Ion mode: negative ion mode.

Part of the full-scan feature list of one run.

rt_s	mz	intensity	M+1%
335	461.111	5.6e1	-
339	745.278	3.0e1	-
344	591.173	7.7e2	29
344	248.944	3.4e1	-
344	775.314	2.5e1	-
350	577.166	3.7e1	-
352	627.375	5.0e1	-
353	158.892	4.6e1	-
355	164.897	4.2e1	-
356	734.294	7.6e2	46
356	732.279	7.4e1	-
356	862.185	4.2e1	-
356	791.213	3.2e1	-
357	748.262	3.6e1	-
359	591.173	3.5e1	-
360	353.103	1.3e2	-
360	493.107	5.4e1	-
360	478.109	3.2e1	-
361	476.113	1.5e2	-
361	494.099	3.6e1	-
362	669.387	4.2e1	-
362	577.157	3.6e1	-
365	158.893	3.8e1	-
368	949.279	5.7e1	-
371	146.899	4.2e1	-
381	159.894	7.0e1	-
388	156.894	4.7e1	-
391	164.895	4.9e1	-
393	144.896	2.7e1	-
395	144.899	2.6e1	-
405	164.894	4.8e1	-
406	164.897	4.7e1	-
410	158.891	3.7e1	-
411	160.893	6.3e1	-
413	143.899	3.3e1	-
415	156.895	5.5e1	-
423	459.111	1.9e2	30
429	327.220	2.6e1	-
441	144.899	3.1e1	-
449	613.358	2.9e1	-
450	164.894	4.7e1	-
455	156.895	5.1e1	-
457	162.895	7.7e1	-
462	115.921	3.4e1	-
464	611.342	3.6e1	-
466	164.895	4.6e1	-
466	158.896	3.4e1	-
498	144.899	2.6e1	-
501	115.920	3.1e1	-
503	162.893	8.2e1	-
520	146.898	3.6e1	-
526	144.900	3.1e1	-
534	158.895	2.7e1	-
543	635.012	3.9e1	-
548	159.893	5.3e1	-
551	293.176	2.6e1	-
553	159.896	4.5e1	-
558	156.895	4.5e1	-
562	146.901	3.5e1	-
564	159.894	4.0e1	-
576	368.977	5.6e1	-
613	161.896	3.1e1	-
614	721.366	3.1e1	-
620	158.893	2.9e1	-
632	146.900	3.2e1	-
635	161.894	3.6e1	-
640	562.319	4.7e1	-
657	156.896	2.6e1	-
659	100.933	2.9e1	-
664	164.895	2.8e1	-
687	564.334	2.8e1	-
703	505.260	2.8e1	-
704	100.934	3.1e1	-
705	265.147	7.5e1	23
720	159.894	3.3e1	-
753	547.164	3.9e1	23
753	419.188	3.2e1	-
754	445.237	3.5e2	24
755	485.285	9.9e1	-
755	277.219	3.4e1	-
756	419.178	2.6e1	31
758	486.297	3.8e1	-
772	311.171	2.5e1	-
776	311.176	2.8e1	-
787	162.893	3.2e1	-
804	309.177	3.5e1	-
822	162.890	2.5e1	-
835	144.924	3.0e1	-
837	162.892	2.9e1	-
849	162.890	2.5e1	-
870	713.197	2.7e1	-
876	485.274	2.5e1	-
884	447.252	2.0e2	-
888	448.256	5.7e1	-
893	353.203	2.7e1	-
894	713.177	3.3e1	-
895	925.236	5.2e1	-
908	162.894	2.8e1	-
914	485.283	2.7e1	-
917	457.316	3.1e1	-
918	116.926	2.4e2	-
919	159.894	2.6e1	-
923	156.896	2.7e1	-
924	713.178	6.5e1	-
931	485.275	2.9e1	-
939	713.185	7.2e1	-
941	926.238	7.1e1	-
943	325.186	2.5e1	-
944	355.161	4.9e1	-
948	325.184	3.7e1	-
951	925.234	1.1e2	-
952	927.237	3.3e1	-
955	714.189	3.9e1	-
959	485.280	2.6e1	-
965	117.927	5.6e1	-
966	713.191	3.5e1	-
968	134.897	2.6e1	-
974	741.427	3.4e1	-
975	101.933	3.1e1	-
982	199.853	2.9e1	-
983	101.931	3.2e1	-
986	117.924	6.1e1	-
990	101.933	3.4e1	-
991	113.927	4.5e1	-
994	200.859	8.0e1	-
997	199.850	3.0e1	-
1018	115.918	4.3e2	-
1019	100.933	1.8e2	-
1019	242.177	5.5e1	-
1019	117.923	4.5e1	-
1019	116.187	3.0e1	-
1020	199.851	3.3e1	-
1026	925.227	3.0e1	-
1035	925.241	2.8e1	-
1037	182.989	7.8e1	-
1049	293.179	4.8e1	-
1055	117.928	3.0e1	-
1060	588.905	5.3e1	-
1060	158.915	3.0e1	-
1061	520.914	6.3e1	-
1061	158.912	2.8e1	-
1061	160.911	2.7e1	-
1062	452.923	6.7e1	-
1062	384.936	6.0e1	-
1062	724.878	3.3e1	-
1063	248.961	9.7e1	-
1063	129.975	3.1e1	-
1065	112.985	2.5e2	-
1065	180.972	2.9e1	-
1070	420.794	7.1e1	-
1071	187.942	3.7e1	-
1072	639.623	3.6e1	-
1073	529.696	4.3e1	-
1074	103.921	5.4e1	-
1074	656.643	4.7e1	-
1075	572.709	7.0e1	-
1075	568.714	5.6e1	-
1075	525.709	4.0e1	-
1075	543.703	3.3e1	-
1075	340.847	3.2e1	-
1076	352.854	2.8e2	12
1076	102.949	1.1e2	-
1076	615.708	8.4e1	-
1076	217.861	7.2e1	-
1076	537.709	6.4e1	50
1076	391.788	5.7e1	-
1076	455.783	5.1e1	-
1076	263.863	4.9e1	-
1076	350.857	3.5e1	-
1076	173.871	3.1e1	-
1076	870.461	2.6e1	-
1077	146.938	1.6e2	-
1077	307.855	1.6e2	15
1077	469.782	1.3e2	-
1077	570.709	1.1e2	-
1077	336.860	7.4e1	-
1077	541.714	7.2e1	-
1077	453.785	6.6e1	-
1077	262.857	6.2e1	-
1077	759.558	4.6e1	-
1077	753.549	2.9e1	-
1077	876.478	2.7e1	-
1078	541.703	7.2e1	-
1078	395.778	4.0e1	-
1078	841.493	3.1e1	-
1079	658.641	4.3e1	-
1079	334.767	3.9e1	-
1079	333.768	2.7e1	-
1079	725.562	2.6e1	-
1080	218.867	5.0e1	-
1080	235.928	3.8e1	-
1080	426.757	3.6e1	-
1080	558.658	2.6e1	-
1082	421.748	5.8e1	-
1082	564.649	5.4e1	-
1082	391.784	3.3e1	-
1083	714.573	4.8e1	-
1083	146.899	4.4e1	-
1083	561.631	2.9e1	-
1083	215.826	2.7e1	-
1084	160.893	9.9e1	-
1084	364.729	3.9e1	-
1084	715.558	3.7e1	-
1084	379.742	3.5e1	-
1084	144.899	3.2e1	-
1084	535.677	2.8e1	-
1084	756.502	2.8e1	-
1085	304.789	7.6e1	-
1085	161.894	6.2e1	-
1085	306.788	6.1e1	-
1085	566.639	4.7e1	-
1085	668.568	3.0e1	-
1085	358.724	2.8e1	-
1086	359.717	3.4e1	-
1086	216.829	2.9e1	-
1087	567.639	3.6e1	-
1087	217.828	3.3e1	-
1087	143.899	3.1e1	-
1088	164.896	6.5e1	-
1088	418.745	4.6e1	-
1088	447.700	4.5e1	-
1088	299.787	2.9e1	-
1088	406.706	2.7e1	-
1089	562.631	2.7e1	-
1090	302.786	6.3e1	-
1090	451.686	4.4e1	-
1090	452.695	4.2e1	-
1090	360.719	3.2e1	-
1090	516.620	2.9e1	-
1090	720.560	2.9e1	-
1091	305.790	6.6e1	-
1091	300.785	3.2e1	-
1091	361.714	3.0e1	-
1091	357.717	2.9e1	-
1092	308.788	5.8e1	-
1092	303.788	4.6e1	-
1093	156.896	7.9e1	-
1093	711.536	2.7e1	-
1099	146.938	3.2e1	-
1101	446.700	3.3e1	-
1101	247.938	2.6e1	-
1101	137.010	2.5e1	-
1103	308.784	4.0e1	-
1106	161.894	5.1e1	-
1109	305.789	4.1e1	-
1110	246.937	4.7e1	-
1111	250.944	4.8e1	-
1113	302.788	4.2e1	-
1117	307.792	4.3e1	-
1129	248.938	4.2e1	-
1132	302.783	4.4e1	-
1133	246.940	4.2e1	-
1134	302.790	3.6e1	-
1137	305.790	2.8e1	-
1139	161.895	4.2e1	-
1141	250.943	3.8e1	-
1142	246.937	4.3e1	-
1145	304.793	4.3e1	-
1145	306.784	2.9e1	-
1147	305.785	3.5e1	-
